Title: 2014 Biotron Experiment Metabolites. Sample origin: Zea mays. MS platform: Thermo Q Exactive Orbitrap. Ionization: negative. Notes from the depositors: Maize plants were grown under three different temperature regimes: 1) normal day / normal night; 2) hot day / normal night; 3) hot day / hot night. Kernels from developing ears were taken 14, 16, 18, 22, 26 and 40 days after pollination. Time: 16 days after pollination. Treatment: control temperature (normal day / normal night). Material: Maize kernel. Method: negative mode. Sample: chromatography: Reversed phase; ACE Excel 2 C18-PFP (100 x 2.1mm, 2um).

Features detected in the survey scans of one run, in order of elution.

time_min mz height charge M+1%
8.86 243.947 7.6e4 - -
8.86 239.054 6.3e4 - -
8.86 212.979 3.9e4 - -
8.86 166.924 9.1e4 - -
8.88 446.905 1.0e5 - -
8.88 472.255 8.2e4 - -
8.88 441.122 5.8e4 1 27
8.88 146.961 1.7e5 - -
8.89 171.066 3.5e5 - -
8.89 264.088 3.8e4 - -
8.90 311.934 4.3e4 - -
8.92 92.007 2.2e5 - -
8.93 337.150 5.7e4 - -
8.93 146.961 1.6e5 - -
8.94 625.129 1.2e5 1 32
8.94 101.024 8.0e4 - -
8.94 90.994 4.5e4 - -
8.95 266.067 3.6e5 1 13
8.95 334.054 1.0e5 - -
8.96 441.131 2.0e5 1 26
8.96 256.038 2.0e5 1 14
8.96 112.954 4.5e4 - -
8.96 154.928 6.8e4 - -
8.96 368.889 5.0e4 - -
8.96 188.035 4.7e4 - -
8.96 288.049 4.2e4 - -
8.97 176.952 4.2e4 - -
8.97 157.087 5.4e4 - -
8.98 200.129 6.3e4 - -
8.99 226.927 9.2e4 - -
8.99 175.097 4.2e4 - -
8.99 261.134 1.4e5 1 15
8.99 140.986 4.9e4 - -
8.99 194.966 4.1e4 - -
9.00 303.099 4.7e4 1 23
9.00 113.017 4.5e4 - -
9.00 160.040 4.1e4 - -
9.02 199.043 3.5e5 - -
9.03 176.960 7.0e4 - -
9.03 267.031 5.3e4 - -
9.05 140.986 5.2e4 - -
9.05 163.040 4.0e4 - -
9.06 101.024 8.7e4 - -
9.06 234.912 3.9e4 - -
9.06 164.927 2.7e5 - -
9.06 440.889 4.2e4 - -
9.08 96.960 1.9e5 - -
9.08 175.959 1.8e5 - -
9.09 75.008 1.1e5 - -
9.11 140.986 5.5e4 - -
9.12 146.961 1.7e5 - -
9.12 254.926 1.3e5 - -
9.12 343.140 4.7e5 1 17
9.13 297.134 5.1e4 - -
9.15 340.212 5.6e4 1 28
9.15 112.953 5.2e4 - -
9.16 736.210 1.2e5 1 40
9.16 361.222 1.1e5 1 22
9.16 140.986 5.6e4 - -
9.16 149.024 4.9e4 - -
9.16 179.075 6.2e4 - -
9.17 372.902 8.1e4 - -
9.18 326.903 1.5e5 - -
9.20 279.124 1.6e5 1 15
9.20 347.111 4.3e4 - -
9.20 509.162 4.8e4 - -
9.21 373.187 4.0e5 1 20
9.21 419.191 1.8e5 1 22
9.21 441.175 1.4e5 1 24
9.21 112.973 6.9e4 - -
9.21 90.994 4.5e4 - -
9.22 908.237 7.6e4 1 50
9.22 289.119 4.2e4 - -
9.27 140.986 5.7e4 - -
9.27 297.134 4.6e4 - -
9.28 541.146 6.6e4 1 31
9.29 223.061 4.1e5 1 13
9.30 291.048 6.1e4 - -
9.32 243.123 4.3e4 - -
9.33 277.066 2.3e5 1 11
9.33 345.054 7.3e4 1 15
9.33 204.066 5.0e4 - -
9.33 271.050 6.7e4 - -
9.33 339.036 5.3e4 - -
9.33 273.171 4.8e4 - -
9.35 146.961 1.7e5 - -
9.35 113.018 5.0e4 - -
9.36 349.187 6.2e4 - -
9.38 313.129 7.2e4 1 21
9.38 140.986 5.7e4 - -
9.38 186.929 5.6e4 - -
9.39 341.160 4.2e4 - -
9.40 359.135 1.4e5 1 19
9.40 101.024 8.6e4 - -
9.41 145.087 2.3e5 - -
9.41 233.082 8.1e4 1 12
9.42 96.960 1.9e5 - -
9.42 213.074 7.9e4 - -
9.44 378.917 2.9e5 - -
9.44 140.986 5.3e4 - -
9.44 804.711 4.6e4 2 95
9.45 571.156 1.3e5 1 40
9.46 75.008 1.1e5 - -
9.46 244.985 3.8e5 - -
9.46 180.989 1.2e5 - -
9.46 101.024 7.9e4 - -
9.47 146.961 1.6e5 - -
9.49 199.097 6.5e4 - -
9.50 643.187 6.7e4 - -
9.51 574.157 9.1e4 - -
9.51 629.162 4.1e4 1 36
9.52 89.024 2.0e5 - -
9.52 113.017 5.1e4 - -
9.53 129.019 3.9e4 - -
9.53 101.024 9.6e4 - -
9.53 140.986 6.6e4 - -
9.54 112.972 7.2e4 - -
9.57 395.211 1.2e5 1 20
9.57 214.144 1.4e5 - -
9.59 92.006 2.1e5 - -
9.60 379.152 2.1e5 1 19
9.60 547.138 2.0e5 1 22
9.60 401.134 1.4e5 1 20
9.60 227.093 9.7e4 - -
9.60 709.343 9.3e4 1 41
9.60 441.153 7.7e4 1 25
9.60 687.361 1.5e5 1 33
9.60 473.134 1.5e5 1 25
9.60 541.120 9.6e4 1 22
9.60 615.126 6.2e4 1 27
9.60 609.108 5.8e4 1 32
9.60 469.122 5.5e4 1 25
9.60 463.136 5.2e4 - -
9.61 443.101 4.5e4 1 25
9.61 141.019 3.9e4 - -
9.63 89.024 2.2e5 - -
9.64 98.024 7.5e4 - -
9.66 574.157 1.5e5 1 31
9.66 140.986 6.5e4 - -
9.67 254.917 3.9e4 - -
9.67 146.961 1.6e5 - -
9.67 112.954 4.9e4 - -
9.67 361.165 3.9e4 - -
9.68 96.960 2.0e5 - -
9.69 243.123 3.9e4 - -
9.71 227.128 5.3e4 1 21
9.73 101.024 8.6e4 - -
9.74 146.961 1.7e5 - -
9.74 164.947 1.0e5 - -
9.75 129.019 4.4e4 - -
9.76 140.986 6.5e4 - -
9.76 96.960 2.1e5 - -
9.77 112.972 7.8e4 - -
9.77 90.994 4.9e4 - -
9.78 146.961 1.7e5 - -
9.79 127.015 1.1e5 - -
9.79 101.024 8.6e4 - -
9.80 237.113 9.2e4 1 11
9.80 159.103 5.2e4 - -
9.80 305.101 4.1e4 - -
9.81 189.113 1.6e5 - -
9.81 171.103 1.4e5 - -
9.81 303.135 7.2e4 1 19
9.83 393.212 4.0e4 - -
9.84 146.961 1.7e5 - -
9.84 113.017 5.1e4 - -
9.85 455.072 5.3e4 - -
9.85 257.100 4.2e4 - -
9.86 144.045 6.1e4 - -
9.87 75.008 1.0e5 - -
9.87 91.013 5.2e4 - -
9.88 129.019 3.9e4 - -
9.88 140.986 7.4e4 - -
9.89 146.961 1.7e5 - -
9.90 84.990 6.8e4 - -
9.90 240.929 6.0e4 - -
9.90 170.944 1.2e5 - -
9.90 442.244 1.0e5 1 27
9.91 96.960 1.9e5 - -
9.91 101.024 9.4e4 - -
9.91 250.965 4.0e4 - -
9.91 439.186 5.2e4 1 35
9.92 140.986 6.3e4 - -
9.93 697.418 7.3e4 1 50
9.95 112.982 1.3e5 - -
9.96 310.031 4.3e4 - -
9.96 146.923 4.7e4 - -
9.96 291.082 3.8e4 - -
9.97 201.113 3.9e5 1 11
9.97 223.095 1.1e5 1 12
10.00 181.976 8.5e4 - -
10.00 562.157 5.3e4 1 34
10.00 112.972 8.0e4 - -
10.01 178.949 1.3e5 - -
10.01 197.963 5.5e4 - -
10.01 578.151 5.0e4 1 30
10.01 514.893 4.6e4 - -
10.01 337.119 1.4e5 1 19
10.01 140.986 8.0e4 - -
10.01 154.996 6.2e4 - -
10.02 146.961 1.7e5 - -
10.02 383.125 6.8e4 1 23
10.02 405.107 4.0e4 1 31
10.03 193.050 4.1e4 - -
10.03 228.993 3.7e5 1 5
10.04 96.960 1.9e5 - -
10.04 183.992 4.4e4 - -
10.07 241.108 4.8e4 - -
10.08 272.999 4.1e4 - -
10.08 137.024 4.4e5 1 9
10.08 129.019 4.7e4 - -
10.09 205.012 9.8e4 1 14
10.10 238.932 1.6e5 - -
10.10 195.102 4.1e4 - -
10.12 96.960 2.1e5 - -
10.13 75.008 1.0e5 - -
10.13 101.024 9.0e4 - -
10.15 228.160 2.2e5 1 13
10.15 129.019 4.0e4 - -
10.15 112.953 5.4e4 - -
10.17 347.244 3.9e4 1 14
10.18 96.960 1.9e5 - -
10.18 420.906 4.3e4 - -
10.20 75.008 1.0e5 - -
10.21 347.109 1.5e5 1 16
10.21 211.134 7.5e4 - -
10.21 279.121 4.3e4 - -
10.23 101.024 9.0e4 - -
10.23 449.276 4.3e4 - -
10.24 230.986 5.1e5 - -
10.25 295.985 4.8e4 - -
10.27 660.224 7.2e4 1 29
10.28 592.235 2.9e5 1 28
10.28 96.960 1.9e5 - -
10.28 75.008 9.5e4 - -
10.28 514.218 6.1e4 1 31
10.28 586.218 5.9e4 1 28
10.29 113.017 5.3e4 - -
10.29 155.071 5.3e4 - -
10.30 90.994 5.2e4 - -
10.30 239.092 1.0e5 - -
10.32 146.961 1.6e5 - -
10.33 96.960 2.0e5 - -
10.34 129.019 4.2e4 - -
10.34 181.087 4.8e4 - -
10.34 246.936 3.9e4 - -
10.35 227.090 5.3e4 - -
10.37 159.103 1.6e5 - -
10.37 118.993 5.0e4 - -
10.37 264.012 4.3e4 - -
10.38 112.972 9.0e4 - -
10.38 112.954 5.7e4 - -
10.38 91.013 5.4e4 - -
10.38 213.113 5.2e4 - -
10.39 193.087 4.6e4 - -
10.39 96.960 2.1e5 - -
10.40 129.019 3.9e4 - -
10.41 607.155 2.2e5 1 33
10.41 529.139 5.6e4 1 35
10.42 493.162 1.1e5 1 35
10.42 75.008 9.8e4 - -
10.45 173.926 4.3e4 - -
10.46 96.960 1.9e5 - -
10.49 138.020 1.0e5 - -
10.49 129.019 4.1e4 - -
10.50 96.960 1.9e5 - -
10.52 695.400 6.8e4 1 49
10.54 211.097 5.2e4 - -
10.55 237.110 9.8e4 - -
10.56 215.128 3.8e5 1 11
10.57 184.916 5.9e4 - -
10.58 112.953 5.4e4 - -
10.61 493.162 1.0e5 1 23
10.61 112.954 5.4e4 - -
10.61 301.072 4.9e4 1 28
10.64 397.220 1.4e5 - -
10.64 96.960 2.1e5 - -
10.64 465.207 4.3e4 1 21
10.65 180.079 5.5e4 - -
10.66 75.008 8.9e4 - -
10.66 173.118 7.3e4 - -
10.67 333.022 2.2e5 1 9
10.67 211.097 4.8e4 - -
10.68 91.013 5.0e4 - -
10.68 92.007 2.2e5 - -
10.69 310.163 1.5e5 1 14
10.69 378.151 5.3e4 1 11
10.70 449.276 1.1e5 1 25
10.70 170.944 1.1e5 - -
10.71 129.019 4.4e4 - -
10.72 93.007 1.1e5 - -
10.72 225.113 4.4e4 - -
10.74 225.150 1.2e5 1 14
10.74 267.087 8.2e4 1 16
10.75 75.008 8.7e4 - -
10.77 146.961 1.6e5 - -
10.77 170.944 1.1e5 - -
10.77 224.999 4.1e4 - -
10.77 169.087 5.0e4 - -
10.78 140.986 8.7e4 - -
10.78 113.017 5.5e4 - -
10.80 75.008 9.7e4 - -
10.81 170.944 1.2e5 - -
10.82 75.008 9.2e4 - -
10.82 100.004 6.7e4 - -
10.82 112.953 5.5e4 - -
10.83 275.186 4.2e4 - -
10.84 112.999 3.8e5 - -
10.84 306.918 1.1e5 - -
10.85 227.128 9.7e4 1 13
10.85 112.972 7.3e4 - -
10.85 101.024 1.1e5 - -
10.85 98.955 5.1e4 - -
10.86 129.019 4.3e4 - -
10.88 92.007 2.1e5 - -
10.91 99.008 5.1e4 - -
10.91 392.205 3.8e5 1 20
10.92 460.193 1.1e5 1 22
10.92 535.364 4.3e4 1 36
10.92 165.979 7.9e4 1 14
10.92 172.941 4.0e4 - -
10.95 117.929 6.8e4 - -
10.98 198.078 6.2e4 1 16
10.98 280.983 2.5e5 1 8
10.98 394.226 5.2e4 1 23
11.01 91.013 5.4e4 - -
11.02 75.008 8.9e4 - -
11.03 140.986 9.6e4 - -
11.03 309.171 5.5e4 1 18
11.04 146.961 1.5e5 - -
11.04 113.016 4.3e4 - -
11.04 113.017 5.6e4 - -
11.05 101.024 1.2e5 - -
11.05 202.051 4.5e4 - -
11.05 409.019 7.8e4 - -
11.07 170.944 1.0e5 - -
11.09 207.103 4.8e4 - -
11.11 229.144 3.2e5 1 14
11.11 96.960 2.0e5 - -
11.11 251.126 7.6e4 1 15
11.11 92.007 2.2e5 - -
11.11 101.024 9.7e4 - -
11.12 75.008 9.7e4 - -
11.12 128.035 5.7e4 - -
11.14 132.868 2.2e5 - -
11.14 394.227 6.6e4 1 21
11.14 204.946 4.3e4 - -
11.15 75.008 8.8e4 - -
11.15 192.929 6.1e4 - -
11.16 90.993 4.1e4 - -
11.18 683.438 4.5e4 1 50
11.18 398.224 4.0e4 - -
11.18 170.944 1.1e5 - -
11.18 194.095 6.7e4 - -
11.19 92.007 2.2e5 - -
11.19 397.219 1.6e5 - -
11.19 140.986 1.0e5 - -
11.19 465.207 4.9e4 - -
11.20 449.276 8.3e4 - -
11.21 96.960 1.9e5 - -
11.21 173.118 1.2e5 - -
11.22 75.008 9.4e4 - -
11.24 247.058 3.5e5 1 12
11.24 181.087 8.2e4 - -
11.24 315.046 6.1e4 - -
11.24 180.079 2.8e5 1 11
11.24 301.202 5.3e4 - -
11.25 170.944 1.1e5 - -
11.25 96.960 1.9e5 - -
11.26 327.217 2.1e5 1 22
11.26 112.954 5.2e4 - -
11.27 395.205 5.5e4 1 20
11.28 146.961 1.2e5 - -
11.30 129.019 4.1e4 - -
11.31 237.074 6.9e4 - -
11.32 819.233 4.7e4 1 55
11.32 169.087 2.8e5 1 9
11.33 457.067 4.0e4 - -
11.34 301.072 8.6e4 1 18
11.35 125.024 4.1e4 - -
11.35 374.906 5.1e4 - -
11.36 75.008 9.2e4 - -
11.36 126.979 6.5e4 - -
11.38 146.961 1.4e5 - -
11.38 112.982 1.3e5 - -
11.38 101.024 1.2e5 - -
11.38 308.916 4.0e4 - -
11.38 112.972 8.9e4 - -
11.38 90.994 5.1e4 - -
11.40 146.961 1.2e5 - -
11.41 199.097 6.6e4 1 17
11.43 188.951 2.4e5 1 9
11.43 256.939 1.0e5 1 10
11.43 187.134 8.8e4 - -
11.45 92.007 2.1e5 - -
11.45 146.961 1.3e5 - -
11.45 258.153 6.2e4 - -
11.46 249.964 9.4e4 - -
11.47 75.008 1.0e5 - -
11.49 285.207 7.5e4 - -
